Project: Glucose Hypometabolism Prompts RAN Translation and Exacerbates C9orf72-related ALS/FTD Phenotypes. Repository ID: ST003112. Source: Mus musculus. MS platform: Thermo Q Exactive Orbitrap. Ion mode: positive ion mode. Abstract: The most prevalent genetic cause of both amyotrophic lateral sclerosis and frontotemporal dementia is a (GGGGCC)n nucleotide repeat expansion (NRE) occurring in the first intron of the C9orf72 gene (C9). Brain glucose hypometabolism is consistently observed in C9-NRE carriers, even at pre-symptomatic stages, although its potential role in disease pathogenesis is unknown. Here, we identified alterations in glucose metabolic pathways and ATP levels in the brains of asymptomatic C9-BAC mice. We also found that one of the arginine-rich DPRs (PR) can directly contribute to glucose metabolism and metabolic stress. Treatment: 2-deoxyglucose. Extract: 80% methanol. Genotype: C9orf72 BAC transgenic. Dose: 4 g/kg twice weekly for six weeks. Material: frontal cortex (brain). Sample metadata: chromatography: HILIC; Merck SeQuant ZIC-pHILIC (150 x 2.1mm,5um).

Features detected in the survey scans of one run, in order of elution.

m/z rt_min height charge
611.182 9.96 3.5e4 -
133.061 9.98 2.1e5 -
210.053 9.98 1.5e5 -
202.122 9.98 1.1e5 -
100.112 9.98 6.7e4 -
207.158 9.98 5.9e4 -
536.163 9.98 5.9e4 -
181.007 9.98 5.0e4 -
126.055 10.00 3.0e5 -
178.058 10.00 2.6e5 -
245.106 10.00 2.2e5 -
236.112 10.00 1.8e5 -
137.070 10.00 1.4e5 -
200.022 10.00 1.3e5 -
235.024 10.00 1.2e5 -
115.086 10.00 1.0e5 -
152.070 10.00 8.9e4 -
128.081 10.00 8.5e4 -
168.076 10.00 8.4e4 -
113.107 10.00 7.9e4 -
223.058 10.00 7.8e4 -
102.066 10.00 6.9e4 -
207.079 10.00 6.3e4 -
165.113 10.00 4.9e4 -
105.042 10.02 4.6e5 -
90.091 10.02 1.4e5 -
158.081 10.02 9.9e4 -
308.090 10.02 8.0e4 -
120.055 10.02 7.9e4 -
222.004 10.02 7.5e4 -
173.020 10.02 7.5e4 -
279.117 10.02 7.5e4 -
131.117 10.02 7.3e4 -
186.185 10.02 7.2e4 -
168.065 10.02 5.8e4 -
124.087 10.04 3.8e5 -
112.087 10.04 3.7e5 -
72.055 10.04 1.1e5 -
194.102 10.04 1.1e5 -
163.053 10.04 1.0e5 -
291.020 10.04 9.7e4 -
186.123 10.04 6.9e4 -
162.075 10.04 6.3e4 -
164.143 10.04 6.1e4 -
191.163 10.04 5.2e4 -
248.171 10.06 4.0e5 1
184.096 10.06 3.9e5 -
86.060 10.06 3.7e5 -
141.065 10.06 8.4e4 -
182.031 10.06 7.7e4 -
103.086 10.06 7.5e4 -
199.038 10.06 6.7e4 -
120.101 10.06 6.3e4 -
193.081 10.06 5.9e4 -
198.123 10.06 5.5e4 -
128.953 10.06 4.8e4 -
269.038 10.08 2.7e5 -
278.124 10.08 2.1e5 -
234.076 10.08 1.5e5 -
176.091 10.08 1.3e5 -
159.157 10.08 1.1e5 -
365.104 10.08 1.1e5 -
175.107 10.08 1.0e5 -
140.010 10.08 9.2e4 -
255.163 10.08 8.5e4 -
105.110 10.08 7.1e4 -
144.065 10.08 7.0e4 -
228.231 10.08 6.6e4 -
122.060 10.08 6.5e4 -
229.129 10.08 5.5e4 -
218.101 10.08 5.3e4 -
106.086 10.08 5.2e4 -
370.196 10.08 5.0e4 -
378.149 10.08 4.9e4 -
262.035 10.08 3.7e4 -
215.157 10.10 2.2e5 -
191.040 10.10 1.9e5 -
169.985 10.10 1.8e5 -
157.073 10.10 1.7e5 -
322.105 10.10 1.4e5 -
96.044 10.10 1.2e5 -
268.103 10.10 1.1e5 -
246.180 10.10 1.0e5 -
259.091 10.10 8.6e4 -
225.053 10.10 7.4e4 -
327.007 10.10 7.3e4 -
82.048 10.10 7.1e4 -
113.071 10.10 7.1e4 -
120.080 10.10 6.7e4 -
329.004 10.10 6.0e4 -
125.107 10.10 5.7e4 -
127.050 10.10 5.0e4 -
224.185 10.10 5.0e4 -
111.074 10.10 5.0e4 -
172.132 10.10 4.7e4 -
180.044 10.10 4.7e4 -
97.076 10.10 4.5e4 -
239.138 10.10 4.2e4 -
117.066 10.10 2.7e4 -
156.080 10.12 1.7e5 -
185.032 10.12 1.7e5 -
315.126 10.12 1.3e5 -
233.914 10.12 1.2e5 -
235.912 10.12 1.2e5 -
206.077 10.12 1.1e5 -
174.127 10.12 9.1e4 -
199.180 10.12 7.8e4 -
272.170 10.12 7.1e4 -
434.222 10.12 7.0e4 -
155.081 10.12 6.7e4 -
112.112 10.12 6.1e4 -
151.086 10.12 5.4e4 -
360.149 10.12 4.6e4 -
190.107 10.12 3.8e4 -
349.116 10.14 3.0e5 1
161.092 10.14 1.4e5 -
278.145 10.14 8.8e4 -
170.096 10.14 7.8e4 -
151.047 10.14 7.8e4 -
177.099 10.14 7.2e4 -
359.202 10.14 7.0e4 -
157.133 10.14 5.8e4 -
164.128 10.14 5.5e4 -
345.077 10.16 3.9e5 1
110.071 10.16 3.3e5 -
190.118 10.16 2.8e5 -
860.890 10.16 1.5e5 -
172.152 10.16 1.2e5 -
172.115 10.16 7.7e4 -
504.190 10.16 7.5e4 -
198.168 10.16 7.1e4 -
213.123 10.16 3.1e4 -
419.086 10.18 1.5e5 -
194.084 10.18 1.1e5 -
169.079 10.18 9.4e4 -
130.053 10.20 4.6e5 -
229.227 10.20 2.1e5 -
358.163 10.20 1.7e5 -
130.040 10.20 1.3e5 -
310.037 10.20 1.1e5 -
389.344 10.20 1.1e5 -
102.074 10.20 1.1e5 -
144.045 10.20 1.0e5 -
170.061 10.20 9.3e4 -
126.054 10.22 2.5e5 -
195.122 10.22 1.2e5 -
391.282 10.22 9.7e4 -
85.047 10.22 6.2e4 -
131.047 10.24 3.3e5 -
112.039 10.24 7.0e4 -
294.072 10.24 6.7e4 -
668.187 10.26 3.1e5 -
793.200 10.26 2.7e5 -
126.030 10.26 2.6e5 -
80.049 10.26 2.2e5 -
215.069 10.26 2.1e5 -
544.100 10.26 1.6e5 -
216.063 10.26 5.0e4 -
168.047 10.28 2.2e5 -
750.195 10.28 2.0e5 -
918.215 10.28 1.1e5 -
354.098 10.30 4.7e5 -
145.097 10.30 4.1e5 -
625.181 10.30 3.0e5 -
147.094 10.30 2.4e5 -
82.065 10.30 2.0e5 -
395.072 10.30 1.9e5 -
147.029 10.30 1.9e5 -
144.048 10.30 1.6e5 -
147.038 10.30 1.5e5 -
71.902 10.30 5.4e4 -
876.106 10.32 3.2e5 -
252.034 10.32 2.2e5 -
854.154 10.32 2.1e5 -
643.104 10.32 2.0e5 -
247.096 10.32 1.7e5 -
147.051 10.32 1.6e5 -
147.123 10.32 1.5e5 -
147.114 10.32 1.3e5 -
147.100 10.32 1.2e5 -
457.162 10.32 6.1e4 -
75.031 10.32 5.8e4 -
172.073 10.32 5.5e4 -
523.046 10.34 2.7e5 -
979.168 10.34 2.0e5 -
149.037 10.34 2.0e5 -
130.022 10.34 1.5e5 -
273.018 10.34 1.2e5 -
751.092 10.36 3.3e5 -
162.112 10.36 2.5e5 -
773.074 10.36 1.9e5 -
189.030 10.36 1.9e5 -
211.074 10.36 1.1e5 -
250.139 10.36 1.1e5 -
147.096 10.36 9.9e4 -
398.032 10.37 3.7e5 -
246.021 10.37 2.0e5 -
80.964 10.37 1.5e5 -
128.107 10.37 1.0e5 -
290.133 10.37 9.7e4 -
268.084 10.39 2.7e5 -
209.016 10.39 1.2e5 -
163.977 10.39 8.8e4 -
176.091 10.41 2.4e5 -
126.032 10.41 2.3e5 -
810.130 10.41 2.1e5 -
560.141 10.41 1.5e5 -
435.126 10.41 1.5e5 -
456.181 10.41 8.3e4 -
112.039 10.41 7.3e4 -
287.047 10.41 7.3e4 -
112.112 10.41 7.2e4 -
207.018 10.43 2.8e5 -
666.129 10.43 1.7e5 -
413.175 10.43 1.4e5 -
185.091 10.43 5.1e4 -
161.070 10.43 3.4e4 -
168.043 10.45 2.3e5 -
205.118 10.45 1.2e5 -
189.086 10.45 1.1e5 -
99.055 10.45 9.7e4 -
140.001 10.45 7.6e4 -
330.009 10.45 7.5e4 -
165.113 10.45 6.4e4 -
149.999 10.45 6.0e4 -
146.092 10.45 5.7e4 -
685.154 10.45 5.6e4 -
332.094 10.47 1.8e5 -
699.106 10.47 1.2e5 -
811.132 10.47 5.6e4 -
228.231 10.47 4.8e4 -
132.071 10.49 2.7e5 -
265.084 10.49 2.4e5 -
126.127 10.49 1.5e5 -
201.015 10.49 1.3e5 -
389.238 10.49 1.1e5 -
102.091 10.49 1.0e5 -
247.128 10.49 9.6e4 -
304.149 10.49 9.5e4 -
102.066 10.49 7.3e4 -
136.112 10.49 5.8e4 -
97.076 10.49 5.7e4 -
182.048 10.49 5.1e4 -
144.138 10.49 4.8e4 -
596.075 10.49 4.3e4 -
156.101 10.49 2.8e4 -
201.053 10.51 1.5e5 -
258.074 10.51 9.9e4 -
164.128 10.51 8.5e4 -
120.102 10.51 8.2e4 -
914.141 10.51 8.1e4 -
504.190 10.51 8.0e4 -
182.031 10.51 7.6e4 -
151.086 10.51 6.1e4 -
508.103 10.51 5.4e4 -
145.985 10.51 5.4e4 -
168.076 10.51 5.0e4 -
101.034 10.51 4.5e4 -
230.139 10.51 4.0e4 -
789.128 10.53 1.8e5 1
227.124 10.53 1.7e5 -
158.117 10.53 1.3e5 -
166.086 10.53 1.3e5 -
235.912 10.53 9.6e4 -
329.148 10.53 8.5e4 -
186.185 10.53 6.5e4 -
152.081 10.53 6.4e4 -
204.995 10.53 3.4e4 -
266.122 10.55 4.2e5 1
161.128 10.55 3.0e5 -
87.055 10.55 1.6e5 -
165.050 10.55 1.4e5 -
116.034 10.55 1.4e5 -
233.914 10.55 1.2e5 -
131.081 10.55 8.9e4 -
119.058 10.55 7.1e4 -
189.098 10.55 6.9e4 -
134.057 10.55 6.9e4 -
100.112 10.55 6.8e4 -
236.123 10.55 6.3e4 -
223.091 10.55 5.7e4 -
352.127 10.55 5.0e4 -
278.124 10.55 4.9e4 -
223.058 10.55 4.5e4 -
150.054 10.55 4.2e4 -
180.044 10.55 2.6e4 -
112.087 10.57 4.1e5 -
117.065 10.57 3.9e5 -
332.561 10.57 3.0e5 2
291.154 10.57 2.2e5 -
73.789 10.57 1.7e5 -
175.107 10.57 1.5e5 -
157.060 10.57 6.8e4 -
113.107 10.57 6.3e4 -
139.086 10.57 5.5e4 -
155.042 10.57 5.2e4 -
150.058 10.57 4.0e4 -
255.133 10.57 2.6e4 -
74.096 10.59 4.3e5 -
246.155 10.59 4.2e5 1
198.087 10.59 2.4e5 -
209.103 10.59 1.9e5 -
686.096 10.59 1.3e5 -
164.081 10.59 1.1e5 -
204.134 10.59 9.4e4 -
200.022 10.59 6.8e4 -
73.788 10.59 6.3e4 -
329.192 10.59 5.7e4 -
454.218 10.59 5.5e4 -
185.103 10.59 5.3e4 -
488.073 10.59 5.2e4 -
199.038 10.59 5.2e4 -
158.165 10.59 4.5e4 -
122.081 10.59 4.2e4 -
181.108 10.61 3.6e5 -
438.200 10.61 3.4e5 1
249.095 10.61 3.2e5 -
216.054 10.61 1.3e5 -
442.168 10.61 1.3e5 -
272.170 10.61 1.1e5 -
288.118 10.61 8.7e4 -
180.076 10.61 8.7e4 -
120.080 10.61 7.0e4 -
122.071 10.61 6.9e4 -
220.081 10.61 6.3e4 -
170.081 10.61 5.6e4 -
536.163 10.61 5.5e4 -
301.186 10.61 5.5e4 -
610.182 10.61 5.2e4 -
265.069 10.61 5.1e4 -
163.071 10.61 4.7e4 -
105.110 10.61 4.6e4 -
161.117 10.61 3.8e4 -
255.164 10.61 3.5e4 -
879.169 10.63 1.3e5 1
140.010 10.63 1.0e5 -
341.077 10.63 7.7e4 -
362.131 10.63 6.8e4 -
556.131 10.63 6.4e4 -
82.048 10.63 6.3e4 -
124.112 10.63 4.6e4 -
134.071 10.63 4.6e4 -
157.097 10.63 4.4e4 -
304.174 10.63 4.2e4 -
213.159 10.63 4.1e4 -
140.070 10.63 3.8e4 -
218.149 10.65 1.6e5 -
173.020 10.65 1.1e5 -
195.002 10.65 1.1e5 -
150.076 10.65 1.0e5 -
206.077 10.65 9.7e4 -
179.063 10.65 8.5e4 -
207.158 10.65 7.9e4 -
168.065 10.65 6.7e4 -
371.227 10.65 5.5e4 -
135.055 10.65 5.0e4 -
112.075 10.65 5.0e4 -
122.060 10.65 4.8e4 -
312.177 10.65 4.0e4 -
522.201 10.65 3.2e4 -
399.233 10.65 3.1e4 -
453.099 10.67 1.4e5 -
156.069 10.67 1.2e5 -
254.018 10.67 1.0e5 -
289.034 10.67 8.4e4 -
164.143 10.67 6.4e4 -
646.173 10.67 6.1e4 -
206.113 10.67 4.9e4 -
125.107 10.67 4.6e4 -
316.149 10.67 4.2e4 -
194.102 10.67 4.1e4 -
401.213 10.67 3.8e4 -
187.107 10.67 3.5e4 -
317.153 10.67 3.3e4 -
434.223 10.70 1.8e5 -
241.049 10.70 1.5e5 -
216.072 10.70 1.1e5 -
323.144 10.70 9.2e4 -
167.081 10.70 8.6e4 -
186.123 10.70 8.1e4 -
217.060 10.70 7.5e4 -
246.144 10.70 7.1e4 -
250.050 10.70 5.9e4 -
276.166 10.70 5.5e4 -
251.184 10.70 5.4e4 -
133.105 10.70 5.1e4 -
230.139 10.70 3.8e4 -
224.185 10.70 3.5e4 -
146.060 10.70 3.3e4 -
360.139 10.70 3.1e4 -
320.036 10.72 2.4e5 -
320.203 10.72 1.4e5 -
231.064 10.72 1.4e5 -
298.095 10.72 1.2e5 -
294.039 10.72 1.1e5 -
162.076 10.72 8.1e4 -
143.081 10.72 7.1e4 -
146.165 10.72 5.9e4 -
207.076 10.72 5.8e4 -
172.132 10.72 5.4e4 -
